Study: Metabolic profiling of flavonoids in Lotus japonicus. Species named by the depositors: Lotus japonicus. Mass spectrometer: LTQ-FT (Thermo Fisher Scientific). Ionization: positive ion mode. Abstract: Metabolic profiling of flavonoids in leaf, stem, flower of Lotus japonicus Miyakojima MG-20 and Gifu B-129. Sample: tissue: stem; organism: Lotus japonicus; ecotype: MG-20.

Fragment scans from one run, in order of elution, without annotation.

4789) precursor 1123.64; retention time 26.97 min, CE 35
898.61:0.02
994.61:0.07
995.67:0.04
1037.68:0.02
1038.63:0.03
1065.67:1.00
1066.63:0.62
1067.64:0.18
1095.52:0.03
1096.68:0.03
1105.67:0.25
1106.69:0.17
1107.84:0.04

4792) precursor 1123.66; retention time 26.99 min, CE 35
863.51:0.03
994.59:0.07
995.62:0.05
1037.61:0.03
1038.61:0.02
1065.67:1.00
1066.64:0.58
1067.70:0.19
1095.63:0.04
1096.74:0.02
1105.67:0.24
1106.66:0.15
1107.73:0.05

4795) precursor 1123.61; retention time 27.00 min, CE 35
863.47:0.03
994.51:0.08
995.61:0.04
1037.60:0.04
1038.63:0.03
1065.61:1.00
1066.60:0.63
1067.61:0.21
1095.65:0.04
1096.69:0.03
1105.65:0.24
1106.60:0.14
1107.63:0.06

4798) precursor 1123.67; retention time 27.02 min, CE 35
863.37:0.03
994.56:0.07
995.57:0.05
1037.59:0.03
1038.47:0.02
1065.62:1.00
1066.64:0.57
1067.73:0.19
1095.64:0.04
1096.60:0.02
1105.63:0.21
1106.66:0.15
1107.77:0.06

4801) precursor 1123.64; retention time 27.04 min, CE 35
994.61:0.08
995.63:0.03
1037.62:0.03
1038.63:0.03
1065.63:1.00
1066.63:0.59
1067.63:0.17
1095.57:0.04
1105.63:0.22
1106.69:0.16
1107.79:0.05

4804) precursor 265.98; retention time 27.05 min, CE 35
249.02:1.00

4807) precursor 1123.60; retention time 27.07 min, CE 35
863.47:0.02
994.54:0.08
995.59:0.03
1037.63:0.04
1038.69:0.03
1065.60:1.00
1066.58:0.61
1067.64:0.17
1095.67:0.04
1105.62:0.22
1106.67:0.16
1107.69:0.04

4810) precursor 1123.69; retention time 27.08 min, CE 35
863.52:0.03
994.57:0.09
995.68:0.04
1037.54:0.04
1038.68:0.04
1065.61:1.00
1066.62:0.74
1067.71:0.23
1095.69:0.04
1105.69:0.25
1106.66:0.16
1107.63:0.05

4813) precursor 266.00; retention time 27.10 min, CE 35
249.06:1.00

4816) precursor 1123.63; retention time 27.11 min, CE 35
863.56:0.02
898.56:0.03
994.58:0.07
995.60:0.04
1037.68:0.04
1038.62:0.02
1065.65:1.00
1066.65:0.64
1067.68:0.19
1095.57:0.04
1096.63:0.03
1105.65:0.23
1106.63:0.14
1107.77:0.05

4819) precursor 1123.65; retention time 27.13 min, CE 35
863.56:0.02
994.53:0.08
995.56:0.05
1037.62:0.03
1038.64:0.02
1065.58:1.00
1066.59:0.60
1067.70:0.15
1095.53:0.04
1096.72:0.02
1105.64:0.23
1106.64:0.15
1107.73:0.04

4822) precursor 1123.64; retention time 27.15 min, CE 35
994.61:0.06
995.63:0.04
1037.63:0.04
1038.59:0.02
1065.64:1.00
1066.65:0.59
1067.74:0.16
1095.64:0.04
1105.64:0.24
1106.67:0.14
1107.61:0.05

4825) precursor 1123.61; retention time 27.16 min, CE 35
863.46:0.02
994.51:0.07
995.58:0.04
1037.70:0.03
1038.71:0.03
1065.62:1.00
1066.63:0.62
1067.71:0.20
1095.59:0.03
1105.61:0.26
1106.66:0.14
1107.67:0.06

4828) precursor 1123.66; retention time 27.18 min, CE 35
863.51:0.02
994.56:0.07
995.59:0.04
1037.68:0.04
1038.64:0.02
1065.63:1.00
1066.63:0.61
1067.61:0.18
1095.59:0.04
1096.60:0.02
1105.66:0.25
1106.67:0.16
1107.65:0.05

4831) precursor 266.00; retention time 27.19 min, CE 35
249.04:1.00

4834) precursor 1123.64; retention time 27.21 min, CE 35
863.46:0.03
994.64:0.09
995.58:0.04
1037.60:0.04
1038.64:0.02
1065.62:1.00
1066.59:0.64
1067.64:0.19
1095.64:0.03
1105.64:0.24
1106.66:0.16
1107.74:0.05

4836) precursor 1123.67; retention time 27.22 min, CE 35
863.51:0.02
994.55:0.08
995.59:0.05
1037.61:0.02
1038.62:0.02
1065.63:1.00
1066.67:0.64
1067.79:0.17
1095.68:0.04
1096.64:0.03
1105.68:0.24
1106.67:0.14
1107.65:0.05

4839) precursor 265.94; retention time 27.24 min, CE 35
249.05:1.00

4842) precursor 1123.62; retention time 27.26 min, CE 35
863.46:0.03
994.64:0.07
995.53:0.04
1037.60:0.04
1038.64:0.03
1065.59:1.00
1066.62:0.54
1067.74:0.19
1095.66:0.03
1105.61:0.22
1106.67:0.15
1107.83:0.06

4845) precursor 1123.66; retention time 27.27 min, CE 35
898.65:0.03
994.59:0.07
995.65:0.05
1037.64:0.04
1038.72:0.02
1065.62:1.00
1066.60:0.64
1067.61:0.18
1095.57:0.04
1096.66:0.03
1105.67:0.24
1106.66:0.16
1107.68:0.05

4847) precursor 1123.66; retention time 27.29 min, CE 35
863.52:0.02
994.60:0.07
995.64:0.03
1037.65:0.03
1038.69:0.02
1065.62:1.00
1066.65:0.60
1067.72:0.19
1095.67:0.04
1096.70:0.03
1105.64:0.22
1106.65:0.15
1107.64:0.06

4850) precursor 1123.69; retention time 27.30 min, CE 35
898.44:0.02
994.54:0.06
995.56:0.05
1037.56:0.03
1038.66:0.03
1065.63:1.00
1066.64:0.61
1067.63:0.20
1095.64:0.04
1105.65:0.26
1106.67:0.15
1107.75:0.05

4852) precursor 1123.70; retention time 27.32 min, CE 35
863.50:0.03
898.59:0.02
994.51:0.09
995.56:0.05
1037.57:0.03
1038.57:0.02
1065.58:1.00
1066.64:0.60
1067.67:0.21
1095.65:0.04
1105.61:0.24
1106.65:0.18
1107.76:0.04

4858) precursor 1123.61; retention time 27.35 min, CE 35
863.48:0.03
994.61:0.07
995.63:0.04
1037.57:0.03
1038.71:0.03
1065.59:1.00
1066.60:0.63
1067.73:0.19
1095.59:0.04
1096.63:0.02
1105.62:0.24
1106.66:0.14
1107.60:0.05

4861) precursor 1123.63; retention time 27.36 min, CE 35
863.55:0.03
994.65:0.09
995.65:0.04
1037.64:0.04
1038.70:0.02
1065.60:1.00
1066.58:0.60
1067.63:0.19
1095.62:0.04
1096.64:0.04
1105.62:0.23
1106.66:0.16
1107.76:0.06

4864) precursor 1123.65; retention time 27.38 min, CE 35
994.58:0.06
995.61:0.04
1037.56:0.03
1038.72:0.02
1065.63:1.00
1066.63:0.60
1067.72:0.21
1095.69:0.04
1096.79:0.03
1105.68:0.23
1106.66:0.17
1107.66:0.06

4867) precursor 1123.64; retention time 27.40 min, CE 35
863.43:0.03
994.60:0.07
995.59:0.04
996.46:0.02
1037.62:0.03
1038.70:0.03
1065.62:1.00
1066.66:0.60
1067.64:0.20
1095.76:0.04
1105.63:0.26
1106.67:0.16
1107.79:0.04

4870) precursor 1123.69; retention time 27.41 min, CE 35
863.46:0.04
898.57:0.02
994.58:0.08
995.55:0.04
1037.67:0.03
1038.63:0.02
1065.62:1.00
1066.64:0.59
1067.66:0.20
1095.69:0.03
1105.64:0.22
1106.65:0.14
1107.71:0.04

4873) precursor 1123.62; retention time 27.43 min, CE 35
863.42:0.03
994.59:0.07
995.70:0.04
1037.58:0.02
1038.63:0.03
1065.59:1.00
1066.59:0.68
1067.71:0.20
1095.53:0.03
1096.67:0.04
1105.58:0.25
1106.66:0.19
1107.78:0.07

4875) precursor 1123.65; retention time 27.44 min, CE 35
863.44:0.02
994.60:0.06
995.49:0.05
1037.65:0.03
1065.62:1.00
1066.60:0.63
1067.69:0.20
1095.61:0.03
1096.48:0.02
1105.68:0.25
1106.65:0.15
1107.76:0.07

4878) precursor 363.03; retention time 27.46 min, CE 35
346.10:1.00
347.14:0.14

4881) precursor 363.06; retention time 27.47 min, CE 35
346.13:1.00
347.11:0.12

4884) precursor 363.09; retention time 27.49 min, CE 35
346.07:1.00
347.07:0.13

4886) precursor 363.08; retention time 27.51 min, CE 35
346.13:1.00
347.19:0.12

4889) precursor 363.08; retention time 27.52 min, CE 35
346.13:1.00
347.27:0.12

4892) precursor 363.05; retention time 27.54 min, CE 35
346.07:1.00
347.20:0.12

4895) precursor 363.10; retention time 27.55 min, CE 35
346.09:1.00
347.22:0.12

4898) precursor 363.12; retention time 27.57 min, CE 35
346.17:1.00
347.26:0.13

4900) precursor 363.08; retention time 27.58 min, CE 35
346.10:1.00
347.07:0.14

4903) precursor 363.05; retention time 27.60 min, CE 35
346.10:1.00
347.12:0.13

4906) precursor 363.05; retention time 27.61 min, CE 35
346.07:1.00
347.14:0.13

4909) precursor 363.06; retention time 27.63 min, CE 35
346.09:1.00
347.07:0.14

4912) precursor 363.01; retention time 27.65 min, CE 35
346.08:1.00
347.10:0.12

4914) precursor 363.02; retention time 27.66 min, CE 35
346.14:1.00
347.11:0.13

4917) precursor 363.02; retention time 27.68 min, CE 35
346.11:1.00
347.22:0.11

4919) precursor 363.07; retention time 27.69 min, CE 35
346.08:1.00
347.17:0.12

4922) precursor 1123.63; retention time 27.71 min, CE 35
863.62:0.03
994.48:0.06
995.57:0.05
1037.63:0.04
1038.65:0.03
1065.61:1.00
1066.63:0.65
1067.72:0.19
1095.63:0.03
1096.61:0.02
1105.64:0.22
1106.67:0.16
1107.63:0.05

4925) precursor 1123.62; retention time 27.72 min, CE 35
863.66:0.03
994.58:0.06
995.60:0.04
1037.60:0.05
1038.59:0.03
1065.65:1.00
1066.63:0.59
1067.70:0.20
1095.65:0.03
1096.70:0.02
1105.60:0.25
1106.60:0.17
1107.69:0.04

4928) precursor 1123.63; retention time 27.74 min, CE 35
863.47:0.03
994.53:0.07
995.54:0.05
1037.62:0.03
1038.63:0.03
1065.64:1.00
1066.62:0.58
1067.64:0.21
1095.49:0.03
1105.60:0.23
1106.65:0.16
1107.62:0.05

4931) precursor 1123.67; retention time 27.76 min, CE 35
863.45:0.03
994.57:0.06
995.54:0.03
1037.65:0.03
1038.63:0.03
1065.64:1.00
1066.65:0.55
1067.66:0.17
1095.61:0.04
1105.65:0.22
1106.65:0.15
1107.69:0.05

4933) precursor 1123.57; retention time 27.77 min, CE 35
863.37:0.04
994.60:0.10
995.67:0.04
1037.67:0.04
1038.63:0.03
1065.61:1.00
1066.66:0.61
1067.62:0.17
1095.63:0.03
1096.70:0.02
1105.66:0.25
1106.66:0.16
1107.81:0.05

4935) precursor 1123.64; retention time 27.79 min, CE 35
994.59:0.06
995.58:0.04
1037.66:0.04
1038.60:0.03
1065.61:1.00
1066.61:0.67
1067.75:0.20
1095.61:0.03
1096.59:0.03
1097.67:0.02
1105.65:0.25
1106.66:0.15
1107.72:0.04

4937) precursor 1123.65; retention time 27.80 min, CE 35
863.49:0.03
898.62:0.02
994.58:0.06
995.62:0.05
1037.54:0.03
1038.62:0.02
1065.60:1.00
1066.62:0.65
1067.76:0.17
1095.71:0.03
1096.72:0.02
1105.68:0.21
1106.67:0.18
1107.81:0.06

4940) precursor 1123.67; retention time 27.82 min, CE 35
863.50:0.03
898.58:0.03
994.56:0.06
995.58:0.06
1037.68:0.03
1038.66:0.02
1065.60:1.00
1066.62:0.55
1067.71:0.18
1095.65:0.03
1105.63:0.23
1106.66:0.14
1107.63:0.04

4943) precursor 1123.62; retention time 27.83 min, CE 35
863.51:0.03
994.59:0.08
995.54:0.04
1037.60:0.03
1038.69:0.03
1065.64:1.00
1066.63:0.58
1067.72:0.16
1095.53:0.04
1105.65:0.23
1106.68:0.16
1107.67:0.04

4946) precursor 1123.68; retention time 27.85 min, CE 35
863.42:0.03
994.61:0.07
995.64:0.04
1037.66:0.04
1038.66:0.02
1065.65:1.00
1066.65:0.66
1067.61:0.20
1095.68:0.03
1096.65:0.03
1105.69:0.24
1106.63:0.15
1107.70:0.05

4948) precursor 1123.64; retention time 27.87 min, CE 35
863.52:0.02
994.60:0.05
995.54:0.06
1037.63:0.04
1061.66:0.02
1065.66:1.00
1066.65:0.60
1067.65:0.19
1095.65:0.03
1105.62:0.21
1106.64:0.12
1107.64:0.05

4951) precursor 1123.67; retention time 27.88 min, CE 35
863.44:0.03
994.64:0.07
995.67:0.05
1037.53:0.03
1038.48:0.03
1065.64:1.00
1066.62:0.59
1067.58:0.18
1095.57:0.05
1096.61:0.03
1105.61:0.25
1106.65:0.15
1107.60:0.06

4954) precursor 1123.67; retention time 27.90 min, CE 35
863.38:0.03
994.55:0.07
995.60:0.04
1037.58:0.03
1038.57:0.03
1061.69:0.02
1065.61:1.00
1066.60:0.61
1067.60:0.21
1095.57:0.03
1096.82:0.03
1105.60:0.24
1106.62:0.15
1107.68:0.05

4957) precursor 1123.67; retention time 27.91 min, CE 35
863.52:0.02
864.41:0.02
994.58:0.07
995.59:0.05
1037.65:0.04
1065.62:1.00
1066.63:0.66
1067.61:0.20
1095.68:0.04
1096.57:0.02
1105.68:0.22
1106.69:0.16
1107.69:0.06

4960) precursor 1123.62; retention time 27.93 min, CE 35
863.51:0.03
994.57:0.06
995.57:0.05
1037.65:0.04
1038.62:0.02
1065.56:1.00
1066.60:0.58
1067.72:0.19
1095.61:0.03
1105.66:0.27
1106.67:0.16
1107.62:0.07

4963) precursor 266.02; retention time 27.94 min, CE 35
249.05:1.00

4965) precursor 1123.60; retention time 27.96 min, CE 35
863.54:0.03
994.56:0.08
995.54:0.05
1037.69:0.03
1065.60:1.00
1066.60:0.66
1067.62:0.18
1105.61:0.22
1106.62:0.14
1107.69:0.05

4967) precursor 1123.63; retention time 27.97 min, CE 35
863.44:0.03
994.57:0.09
995.60:0.04
1037.64:0.04
1038.68:0.03
1065.65:1.00
1066.67:0.70
1067.62:0.21
1095.72:0.04
1096.70:0.02
1105.66:0.26
1106.68:0.18
1107.72:0.05

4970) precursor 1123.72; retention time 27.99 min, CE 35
864.53:0.03
898.64:0.02
994.61:0.08
995.51:0.04
1037.66:0.05
1038.61:0.03
1065.63:1.00
1066.65:0.60
1067.71:0.20
1095.60:0.03
1096.66:0.03
1105.66:0.21
1106.70:0.16
1107.70:0.03

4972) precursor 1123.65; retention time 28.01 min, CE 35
863.44:0.02
898.59:0.02
994.59:0.08
995.62:0.04
1037.61:0.04
1038.60:0.03
1065.67:1.00
1066.63:0.66
1067.62:0.19
1095.63:0.03
1096.65:0.02
1105.63:0.24
1106.69:0.15
1107.67:0.05

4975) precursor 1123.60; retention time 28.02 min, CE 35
863.42:0.02
994.61:0.07
995.68:0.04
996.76:0.02
1037.66:0.02
1038.61:0.03
1065.64:1.00
1066.64:0.53
1067.73:0.19
1095.66:0.03
1096.65:0.02
1105.65:0.25
1106.68:0.14
1107.77:0.04

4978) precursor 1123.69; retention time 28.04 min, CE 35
863.43:0.03
994.65:0.08
995.73:0.04
1037.61:0.03
1038.60:0.03
1065.65:1.00
1066.63:0.63
1067.72:0.21
1095.55:0.04
1096.58:0.02
1105.63:0.24
1106.65:0.15
1107.77:0.06

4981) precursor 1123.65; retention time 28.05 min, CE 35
863.43:0.03
898.42:0.02
994.55:0.09
995.63:0.04
1037.62:0.04
1038.65:0.02
1065.56:1.00
1066.62:0.61
1067.71:0.19
1095.58:0.03
1105.61:0.23
1106.62:0.15
1107.70:0.04

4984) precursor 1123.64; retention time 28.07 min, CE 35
863.39:0.02
898.58:0.02
994.58:0.07
995.62:0.04
1037.71:0.03
1038.68:0.03
1065.61:1.00
1066.64:0.63
1067.68:0.21
1095.65:0.03
1105.71:0.23
1106.73:0.13
1107.70:0.05

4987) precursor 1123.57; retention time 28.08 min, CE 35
863.65:0.03
994.59:0.05
995.54:0.04
1037.63:0.03
1038.55:0.02
1065.58:1.00
1066.60:0.63
1067.70:0.20
1095.70:0.03
1096.67:0.03
1105.69:0.22
1106.69:0.16
1107.73:0.03

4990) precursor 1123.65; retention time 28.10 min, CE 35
863.34:0.02
994.63:0.06
995.61:0.05
1037.76:0.04
1038.64:0.03
1065.65:1.00
1066.63:0.57
1067.64:0.17
1095.62:0.03
1105.63:0.23
1106.65:0.16
1107.76:0.06

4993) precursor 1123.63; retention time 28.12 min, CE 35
863.54:0.02
994.62:0.06
995.59:0.03
996.63:0.02
1037.66:0.03
1038.72:0.03
1065.60:1.00
1066.64:0.54
1067.73:0.19
1095.62:0.03
1105.63:0.26
1106.64:0.16
1107.76:0.06

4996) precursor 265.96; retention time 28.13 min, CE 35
249.04:1.00

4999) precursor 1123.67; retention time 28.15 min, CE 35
863.49:0.02
994.60:0.07
995.63:0.05
1037.64:0.04
1065.66:1.00
1066.63:0.62
1067.62:0.19
1095.64:0.03
1096.70:0.03
1105.67:0.22
1106.68:0.17
1107.66:0.04

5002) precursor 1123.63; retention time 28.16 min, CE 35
863.65:0.02
994.56:0.07
995.59:0.05
1037.60:0.04
1065.63:1.00
1066.64:0.60
1067.60:0.17
1095.65:0.03
1096.65:0.02
1105.65:0.26
1106.69:0.15
1107.65:0.05

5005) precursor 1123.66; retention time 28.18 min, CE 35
994.57:0.06
995.65:0.05
1037.60:0.03
1038.55:0.02
1065.67:1.00
1066.62:0.57
1067.68:0.20
1095.69:0.02
1096.64:0.03
1105.70:0.21
1106.66:0.16
1107.74:0.06

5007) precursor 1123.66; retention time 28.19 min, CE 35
863.48:0.03
994.60:0.07
995.61:0.03
1037.57:0.03
1065.62:1.00
1066.64:0.58
1067.72:0.18
1095.69:0.04
1096.80:0.03
1105.59:0.23
1106.69:0.14
1107.77:0.04

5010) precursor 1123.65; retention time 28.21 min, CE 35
863.50:0.03
994.64:0.06
995.61:0.04
1037.68:0.04
1038.66:0.02
1065.64:1.00
1066.65:0.65
1067.61:0.21
1095.66:0.03
1096.69:0.03
1105.70:0.24
1106.66:0.15
1107.79:0.04

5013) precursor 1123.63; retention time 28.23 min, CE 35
863.44:0.03
994.56:0.10
995.65:0.04
1037.72:0.04
1038.72:0.03
1065.64:1.00
1066.67:0.62
1067.65:0.20
1095.53:0.03
1096.63:0.03
1105.68:0.22
1106.68:0.15
1107.79:0.05

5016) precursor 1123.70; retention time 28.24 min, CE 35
863.37:0.02
994.58:0.07
995.60:0.04
1037.60:0.03
1038.65:0.03
1065.66:1.00
1066.66:0.53
1067.64:0.19
1095.67:0.04
1105.67:0.22
1106.68:0.16
1107.65:0.06

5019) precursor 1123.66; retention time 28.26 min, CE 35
863.50:0.02
994.52:0.07
995.71:0.04
1037.67:0.03
1038.65:0.02
1065.69:1.00
1066.64:0.55
1067.72:0.18
1095.66:0.03
1096.63:0.02
1105.67:0.20
1106.68:0.11
1107.73:0.05

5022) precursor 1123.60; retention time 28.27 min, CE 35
863.39:0.03
994.65:0.07
995.63:0.04
1037.63:0.03
1038.55:0.02
1065.60:1.00
1066.58:0.62
1067.69:0.19
1095.61:0.04
1096.69:0.03
1105.61:0.25
1106.59:0.15
1107.68:0.05

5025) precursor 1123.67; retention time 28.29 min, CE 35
863.46:0.03
898.58:0.02
994.58:0.08
995.66:0.05
1037.64:0.03
1038.58:0.02
1065.66:1.00
1066.63:0.61
1067.61:0.20
1095.67:0.05
1096.65:0.02
1105.68:0.23
1106.66:0.18
1107.60:0.05

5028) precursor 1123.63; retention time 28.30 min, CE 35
863.47:0.03
898.48:0.02
994.61:0.09
995.55:0.05
1037.55:0.03
1038.68:0.03
1065.63:1.00
1066.61:0.57
1067.71:0.20
1095.64:0.04
1096.59:0.02
1105.60:0.23
1106.61:0.17
1107.63:0.06

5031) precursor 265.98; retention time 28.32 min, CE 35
249.02:1.00

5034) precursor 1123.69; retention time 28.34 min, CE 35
863.45:0.03
994.56:0.06
995.57:0.04
1037.63:0.04
1038.64:0.02
1065.63:1.00
1066.64:0.55
1067.63:0.19
1095.66:0.02
1096.64:0.02
1105.62:0.21
1106.68:0.13
1107.80:0.05

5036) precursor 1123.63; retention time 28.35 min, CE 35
863.43:0.03
898.50:0.02
994.53:0.07
995.57:0.05
1037.66:0.03
1038.74:0.03
1065.62:1.00
1066.66:0.59
1067.73:0.19
1095.68:0.04
1096.70:0.03
1105.65:0.20
1106.66:0.14
1107.68:0.04

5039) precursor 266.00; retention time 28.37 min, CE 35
249.06:1.00

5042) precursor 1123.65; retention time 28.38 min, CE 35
863.48:0.02
994.61:0.09
995.66:0.04
1037.66:0.03
1038.65:0.03
1065.63:1.00
1066.65:0.57
1067.65:0.19
1095.69:0.02
1096.67:0.02
1105.66:0.25
1106.66:0.15
1107.73:0.04

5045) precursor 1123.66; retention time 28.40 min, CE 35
863.44:0.02
994.55:0.06
995.58:0.04
1037.64:0.05
1038.56:0.02
1065.57:1.00
1066.58:0.66
1067.62:0.19
1095.59:0.04
1096.61:0.02
1105.62:0.21
1106.67:0.16
1107.77:0.05
